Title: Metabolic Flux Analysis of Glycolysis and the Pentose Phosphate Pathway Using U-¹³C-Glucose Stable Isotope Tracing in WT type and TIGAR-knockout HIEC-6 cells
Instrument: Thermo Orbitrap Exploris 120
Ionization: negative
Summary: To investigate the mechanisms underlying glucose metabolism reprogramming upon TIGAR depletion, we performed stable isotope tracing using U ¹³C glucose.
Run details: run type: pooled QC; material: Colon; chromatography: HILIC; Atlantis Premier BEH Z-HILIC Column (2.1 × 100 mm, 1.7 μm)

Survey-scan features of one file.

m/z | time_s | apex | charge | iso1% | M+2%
150.0019 | 25 | 2.8e5 | - | - | -
277.1809 | 25 | 2.7e5 | - | - | -
155.0714 | 25 | 2.1e5 | - | - | -
135.0452 | 26 | 1.7e6 | 1 | 10 | -
239.1289 | 26 | 1.4e6 | 1 | 13 | -
144.0455 | 26 | 4.1e5 | - | - | -
169.0870 | 26 | 3.1e5 | - | - | -
293.2123 | 26 | 3.0e5 | - | - | -
317.2123 | 26 | 2.2e5 | - | - | -
273.1708 | 26 | 2.1e5 | - | - | -
300.2625 | 26 | 2.1e5 | - | - | -
125.0972 | 26 | 1.9e5 | - | - | -
168.9894 | 26 | 1.6e6 | - | - | -
269.2123 | 26 | 1.6e6 | 1 | 19 | -
151.0401 | 26 | 6.6e5 | - | - | -
136.0166 | 26 | 4.0e5 | - | - | -
197.0204 | 26 | 3.9e5 | - | - | -
186.1579 | 26 | 3.7e5 | - | - | -
235.1703 | 26 | 3.2e5 | - | - | -
247.1704 | 26 | 2.3e5 | - | - | -
345.2435 | 26 | 1.9e5 | - | - | -
237.1498 | 26 | 1.8e5 | - | - | -
207.1391 | 26 | 4.4e5 | - | - | -
255.1968 | 26 | 2.5e5 | - | - | -
281.1734 | 26 | 1.8e5 | - | - | -
223.1704 | 26 | 7.5e5 | 1 | 18 | -
224.0564 | 26 | 2.9e5 | - | - | -
287.1427 | 26 | 1.9e5 | - | - | -
708.4458 | 27 | 2.6e5 | - | - | -
314.2160 | 27 | 2.3e5 | - | - | -
271.2279 | 27 | 1.6e6 | 1 | 21 | -
369.0564 | 27 | 6.6e5 | 1 | 16 | -
761.5818 | 27 | 6.6e5 | 1 | 38 | 12
630.3413 | 27 | 5.5e5 | 1 | 33 | -
759.5659 | 27 | 5.4e5 | - | - | -
142.9250 | 27 | 2.2e5 | - | - | -
733.5504 | 27 | 3.9e5 | 1 | 47 | -
241.1810 | 27 | 3.0e5 | - | - | -
311.2228 | 28 | 3.0e5 | - | - | -
608.3571 | 28 | 2.9e5 | 1 | 37 | -
243.8994 | 28 | 2.1e5 | - | - | -
230.9969 | 28 | 1.5e6 | 1 | 9 | -
277.1446 | 28 | 8.7e5 | 1 | 16 | -
84.9906 | 28 | 4.4e5 | - | - | -
146.9660 | 28 | 2.2e5 | - | - | -
353.0489 | 28 | 1.7e6 | 1 | 21 | 4
273.1272 | 28 | 1.1e6 | 2 | 26 | -
251.1653 | 28 | 9.7e5 | 1 | 16 | -
760.5691 | 28 | 2.7e5 | - | - | -
547.2617 | 28 | 1.9e5 | 1 | 27 | -
183.0047 | 28 | 1.8e6 | 1 | 7 | -
241.0731 | 28 | 5.5e5 | 1 | 15 | -
201.0227 | 28 | 4.2e5 | - | - | -
236.0963 | 29 | 2.6e5 | - | - | -
162.9824 | 29 | 9.0e5 | - | - | -
313.2385 | 29 | 2.7e5 | - | - | -
194.9058 | 29 | 9.7e5 | - | - | -
221.1547 | 29 | 7.2e5 | 1 | 14 | -
309.1703 | 29 | 3.0e5 | - | - | -
238.9129 | 29 | 3.0e5 | - | - | -
295.1340 | 29 | 2.3e5 | - | - | -
236.1054 | 30 | 1.1e6 | 1 | 12 | -
211.0563 | 30 | 4.4e5 | - | - | -
99.0087 | 30 | 2.8e5 | - | - | -
556.3053 | 30 | 2.3e5 | 1 | 35 | -
227.1653 | 30 | 3.6e5 | 1 | 18 | -
315.2541 | 30 | 2.1e5 | - | - | -
243.1965 | 30 | 2.0e5 | - | - | -
530.2785 | 30 | 2.9e5 | - | - | -
239.1262 | 30 | 4.7e5 | - | - | -
98.9491 | 30 | 3.9e5 | - | - | -
99.0087 | 30 | 3.0e5 | - | - | -
472.2188 | 30 | 2.7e5 | - | - | -
652.1985 | 30 | 2.2e5 | 1 | 50 | -
582.3417 | 30 | 1.9e5 | - | - | -
554.2893 | 31 | 1.4e6 | 1 | 35 | -
414.2133 | 31 | 1.2e6 | 1 | 23 | -
506.2888 | 31 | 6.7e5 | 1 | 29 | -
628.1985 | 31 | 4.3e5 | 1 | 37 | -
213.1496 | 31 | 8.2e5 | 1 | 14 | -
834.5293 | 31 | 2.4e5 | - | - | -
172.0404 | 31 | 2.2e5 | - | - | -
269.1395 | 31 | 7.8e5 | 1 | 18 | -
482.2946 | 31 | 2.1e5 | 1 | 34 | -
107.0502 | 32 | 2.1e5 | - | - | -
158.9394 | 32 | 8.0e5 | - | - | -
199.1339 | 32 | 7.5e5 | - | - | -
191.1078 | 32 | 3.6e5 | - | - | -
526.2576 | 32 | 1.2e6 | 1 | 33 | -
885.5499 | 32 | 9.4e5 | 1 | 50 | 14
883.5343 | 32 | 9.2e5 | 1 | 57 | -
626.3464 | 32 | 8.6e5 | 1 | 35 | -
480.2732 | 32 | 5.7e5 | 1 | 24 | -
604.3626 | 32 | 5.0e5 | 1 | 36 | -
226.0179 | 32 | 4.1e5 | - | - | -
289.1657 | 32 | 3.6e5 | - | - | -
203.0020 | 32 | 3.4e5 | - | - | -
273.1343 | 32 | 2.9e5 | - | - | -
558.3341 | 32 | 2.8e5 | 1 | 36 | -
285.2072 | 32 | 2.7e5 | - | - | -
585.3516 | 32 | 2.6e5 | - | - | -
538.3514 | 32 | 2.4e5 | - | - | -
583.3360 | 32 | 2.3e5 | - | - | -
640.2925 | 32 | 2.3e5 | 1 | 39 | -
608.3934 | 32 | 2.2e5 | - | - | -
555.2729 | 33 | 1.4e6 | 1 | 31 | -
297.1344 | 33 | 1.3e6 | 1 | 13 | -
602.3465 | 33 | 1.1e6 | 1 | 35 | -
270.2075 | 33 | 4.9e5 | - | - | -
181.1234 | 33 | 4.6e5 | - | - | -
201.1496 | 33 | 4.0e5 | - | - | -
638.2767 | 33 | 2.3e5 | 1 | 38 | -
329.2334 | 33 | 1.5e6 | 1 | 22 | -
568.3621 | 33 | 8.7e5 | 1 | 30 | -
628.3624 | 33 | 7.6e5 | 1 | 35 | -
201.1132 | 33 | 6.3e5 | - | - | -
509.2885 | 33 | 6.0e5 | 1 | 28 | -
557.2893 | 33 | 1.8e5 | - | - | -
537.3311 | 33 | 8.6e5 | 1 | 27 | -
508.3409 | 33 | 8.3e5 | 1 | 26 | -
155.1078 | 33 | 8.2e5 | - | - | -
578.3464 | 33 | 6.7e5 | 1 | 30 | -
506.3252 | 33 | 6.2e5 | 1 | 30 | -
565.3624 | 33 | 5.5e5 | 1 | 22 | -
225.1496 | 33 | 5.3e5 | 1 | 11 | -
566.3463 | 33 | 4.7e5 | 1 | 30 | -
215.1653 | 33 | 4.7e5 | - | - | -
563.3467 | 33 | 4.6e5 | 1 | 26 | -
557.3202 | 33 | 4.6e5 | - | - | -
125.0972 | 33 | 4.1e5 | - | - | -
256.1919 | 33 | 3.9e5 | - | - | -
243.1602 | 33 | 3.9e5 | - | - | -
612.2611 | 33 | 3.1e5 | 1 | 42 | -
583.3596 | 33 | 2.8e5 | 1 | 54 | -
529.2580 | 33 | 2.6e5 | 1 | 28 | -
353.0697 | 33 | 2.1e5 | - | - | -
531.2724 | 33 | 2.0e5 | - | - | -
566.3826 | 33 | 1.9e5 | 1 | 35 | -
187.1340 | 33 | 1.5e6 | - | - | -
436.2834 | 33 | 1.2e6 | 1 | 23 | -
211.1340 | 33 | 9.2e5 | 1 | 10 | -
464.3147 | 33 | 9.0e5 | 1 | 22 | -
401.0879 | 33 | 8.9e5 | 1 | 26 | -
462.2991 | 33 | 8.2e5 | 1 | 23 | -
277.0177 | 33 | 5.8e5 | - | - | -
540.3308 | 33 | 5.5e5 | 1 | 25 | -
197.1183 | 33 | 5.3e5 | - | - | -
530.3014 | 33 | 3.4e5 | 1 | 26 | 42
141.0921 | 33 | 3.4e5 | - | - | -
540.3671 | 33 | 3.3e5 | 1 | 27 | -
255.1602 | 33 | 3.3e5 | - | - | -
600.3309 | 33 | 3.1e5 | 1 | 34 | -
287.2228 | 33 | 2.8e5 | - | - | -
502.2944 | 33 | 2.8e5 | - | - | -
600.2036 | 33 | 2.6e5 | - | - | -
345.2283 | 33 | 2.6e5 | - | - | -
167.1078 | 33 | 2.6e5 | - | - | -
267.1602 | 33 | 2.4e5 | - | - | -
223.1340 | 33 | 2.2e5 | - | - | -
636.3493 | 33 | 2.2e5 | - | - | -
257.1759 | 33 | 2.2e5 | - | - | -
257.1395 | 33 | 2.2e5 | - | - | -
295.1551 | 33 | 2.0e5 | - | - | -
185.1183 | 34 | 1.6e6 | 1 | 12 | -
193.0904 | 34 | 1.4e6 | - | - | -
526.2944 | 34 | 1.4e6 | 1 | 34 | -
498.2628 | 34 | 1.2e6 | 1 | 25 | -
172.9914 | 34 | 1.0e6 | - | - | -
452.2783 | 34 | 9.0e5 | 1 | 22 | -
526.3143 | 34 | 6.3e5 | 1 | 28 | 41
514.3246 | 34 | 5.1e5 | 1 | 22 | -
229.1445 | 34 | 4.9e5 | - | - | -
94.0298 | 34 | 4.9e5 | - | - | -
129.0921 | 34 | 4.8e5 | - | - | -
241.1446 | 34 | 3.8e5 | - | - | -
365.1176 | 34 | 3.8e5 | - | - | -
450.2626 | 34 | 3.7e5 | - | - | -
221.0819 | 34 | 3.7e5 | - | - | -
435.2517 | 34 | 3.6e5 | - | - | -
409.2360 | 34 | 3.3e5 | 1 | 24 | -
165.0557 | 34 | 3.3e5 | - | - | -
205.0506 | 34 | 3.2e5 | - | - | -
181.0506 | 34 | 3.1e5 | - | - | -
444.2239 | 34 | 3.0e5 | - | - | -
391.2854 | 34 | 2.9e5 | - | - | -
149.0608 | 34 | 2.9e5 | - | - | -
483.1695 | 34 | 2.8e5 | - | - | -
227.1289 | 34 | 2.5e5 | - | - | -
349.1059 | 34 | 2.5e5 | - | - | -
476.2781 | 34 | 2.2e5 | - | - | -
287.1401 | 34 | 2.2e5 | - | - | -
225.1609 | 34 | 2.1e5 | - | - | -
239.1289 | 34 | 2.1e5 | - | - | -
237.1497 | 34 | 2.0e5 | - | - | -
690.4353 | 34 | 1.9e5 | - | - | -
178.0955 | 34 | 1.9e5 | - | - | -
329.1905 | 34 | 1.7e6 | 1 | 16 | -
285.1262 | 34 | 8.7e5 | 1 | 24 | -
173.1183 | 34 | 6.4e5 | - | - | -
134.0472 | 34 | 5.1e5 | - | - | -
